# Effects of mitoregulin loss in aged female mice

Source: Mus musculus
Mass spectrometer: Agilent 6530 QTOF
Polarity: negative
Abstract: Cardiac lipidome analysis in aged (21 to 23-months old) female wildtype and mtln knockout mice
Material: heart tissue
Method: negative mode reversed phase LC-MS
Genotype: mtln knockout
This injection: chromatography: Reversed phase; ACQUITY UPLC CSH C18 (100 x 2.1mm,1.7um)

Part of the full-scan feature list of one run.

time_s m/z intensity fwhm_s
109 150.0 3.2e2 7
109 538.3 3.0e2 11
110 269.2 2.9e2 4
114 221.2 3.7e2 6
114 500.3 2.6e2 9
114 442.3 4.1e2 11
117 362.2 3.6e2 9
119 486.3 3.0e2 9
124 295.2 3.1e2 9
126 377.3 3.1e2 18
126 325.2 4.1e2 7
128 339.2 5.3e2 22
129 388.3 4.0e2 8
137 590.3 4.0e2 18
138 591.3 4.0e2 12
141 623.3 4.4e2 16
143 1035.7 5.1e2 9
145 543.3 3.1e2 6
145 608.3 2.5e2 4
146 337.1 3.8e2 14
147 583.3 4.4e2 14
148 302.2 3.6e2 9
150 256.2 3.3e2 8
153 400.3 3.0e2 6
153 575.4 4.1e2 13
156 318.7 2.5e2 5
156 572.4 5.1e2 13
157 487.3 4.4e2 14
163 478.3 3.9e2 8
163 424.3 4.0e2 10
166 426.4 3.4e2 9
168 436.3 5.0e2 11
173 297.2 4.2e2 28
184 462.3 4.4e2 10
188 318.7 4.0e2 40
208 508.3 2.5e2 6
210 636.3 4.3e2 13
215 144.1 3.7e2 6
217 472.4 5.5e2 11
217 370.3 4.1e2 7
217 277.2 3.9e2 11
217 449.3 5.3e2 8
219 564.3 4.4e2 7
219 378.3 2.6e2 6
220 473.3 2.8e2 4
222 673.3 5.2e2 6
225 653.4 3.4e2 5
226 963.5 3.5e2 3
228 466.3 3.3e2 10
232 467.3 4.9e2 9
232 253.2 4.0e2 5
233 378.3 4.6e2 13
234 680.3 4.1e2 26
234 100.9 3.1e2 5
235 473.3 2.7e2 6
241 373.2 5.0e2 6
242 311.2 4.2e2 14
242 325.2 3.8e2 14
243 124.0 4.9e2 5
244 100.9 2.7e2 5
250 459.2 4.8e2 6
252 1091.5 4.8e2 3
253 329.3 4.4e2 4
254 305.2 4.5e2 6
254 372.3 4.4e2 6
256 510.4 3.6e2 4
256 596.4 4.4e2 6
256 635.4 2.8e2 3
257 380.7 3.1e2 9
259 387.2 4.8e2 9
264 299.3 3.4e2 7
264 594.5 4.5e2 4
264 647.5 3.9e2 8
265 367.2 5.5e2 4
265 323.2 4.0e2 4
265 533.5 3.8e2 3
265 419.3 3.4e2 6
265 437.3 3.3e2 3
265 293.2 2.9e2 3
266 820.5 3.8e2 3
266 485.3 3.2e2 11
266 491.4 5.0e2 13
266 838.5 3.3e2 3
269 469.4 4.7e2 8
269 446.3 3.3e2 4
270 410.3 4.2e2 4
271 481.3 3.1e2 11
273 722.6 3.8e2 3
274 473.3 3.9e2 16
274 705.4 2.8e2 3
274 100.9 3.5e2 15
276 492.3 3.8e2 6
277 401.3 3.8e2 3
279 682.4 2.9e2 4
280 641.1 4.3e2 3
287 269.2 4.2e2 3
291 568.4 3.3e2 18
291 380.7 2.4e2 6
292 839.5 5.3e2 6
293 276.8 3.5e2 18
296 815.5 3.5e2 6
299 624.4 2.9e2 3
299 318.7 2.8e2 20
303 404.3 3.4e2 3
304 887.5 5.5e2 4
305 585.3 4.9e2 4
311 100.9 4.6e2 11
311 312.1 4.3e2 5
311 190.9 2.6e2 4
312 822.5 4.4e2 7
312 628.5 3.8e2 6
312 249.0 3.0e2 3
312 615.5 2.8e2 4
312 585.3 2.8e2 3
313 521.3 5.5e2 4
313 242.2 5.3e2 4
313 351.3 4.3e2 3
313 419.2 3.4e2 8
313 579.2 5.2e2 3
313 602.4 4.3e2 4
318 863.5 2.5e2 4
322 449.3 2.8e2 18
325 951.6 3.8e2 3
325 743.5 3.2e2 6
327 866.6 4.6e2 6
330 868.5 2.8e2 5
331 553.2 4.1e2 5
333 677.4 3.2e2 4
335 318.7 3.3e2 15
335 846.5 4.8e2 11
337 346.2 4.6e2 4
337 535.3 3.2e2 4
338 894.6 4.4e2 25
345 817.5 5.5e2 6
346 618.5 3.2e2 3
347 652.5 3.4e2 5
348 866.6 4.4e2 4
348 857.5 4.0e2 5
349 283.3 2.6e2 7
352 440.4 4.8e2 4
355 899.6 4.5e2 4
355 743.5 3.5e2 11
356 409.3 4.1e2 17
356 492.4 3.0e2 4
358 969.6 5.4e2 5
359 971.6 3.4e2 3
360 705.4 3.5e2 18
360 875.6 2.5e2 3
362 856.5 3.1e2 3
365 907.5 3.4e2 4
367 860.5 4.8e2 6
367 811.5 4.0e2 3
367 916.5 3.0e2 6
367 449.3 4.2e2 33
367 1205.7 4.0e2 4
368 806.5 5.0e2 38
368 644.3 4.2e2 4
368 661.3 3.9e2 5
369 1243.7 4.0e2 3
370 492.4 3.4e2 10
374 736.5 5.4e2 7
374 770.5 2.9e2 6
375 943.5 3.8e2 9
375 814.5 3.4e2 5
377 1591.1 3.5e2 3
377 804.5 3.6e2 4
377 819.5 3.5e2 4
377 864.5 3.1e2 5
379 816.5 2.8e2 3
379 719.5 5.5e2 8
381 449.3 3.3e2 8
382 1104.8 5.0e2 4
382 832.5 5.0e2 10
384 444.3 3.0e2 12
385 239.1 3.7e2 3
387 1566.0 3.5e2 3
387 602.5 4.2e2 4
389 835.6 5.4e2 9
389 764.5 5.0e2 9
395 1608.1 4.2e2 3
396 894.6 4.9e2 7
396 871.5 4.1e2 5
396 583.3 4.1e2 11
397 832.5 4.3e2 7
397 713.5 3.2e2 4
398 377.3 3.0e2 11
399 444.3 3.6e2 13
399 784.5 3.4e2 4
401 926.6 4.4e2 5
401 866.6 4.0e2 3
403 760.5 4.1e2 5
403 902.6 3.1e2 5
405 806.5 3.1e2 4
406 235.7 4.3e2 3
406 235.8 4.1e2 3
406 808.5 2.8e2 4
407 969.6 3.7e2 6
408 919.6 3.8e2 13
412 842.5 5.3e2 11
412 1602.1 4.5e2 4
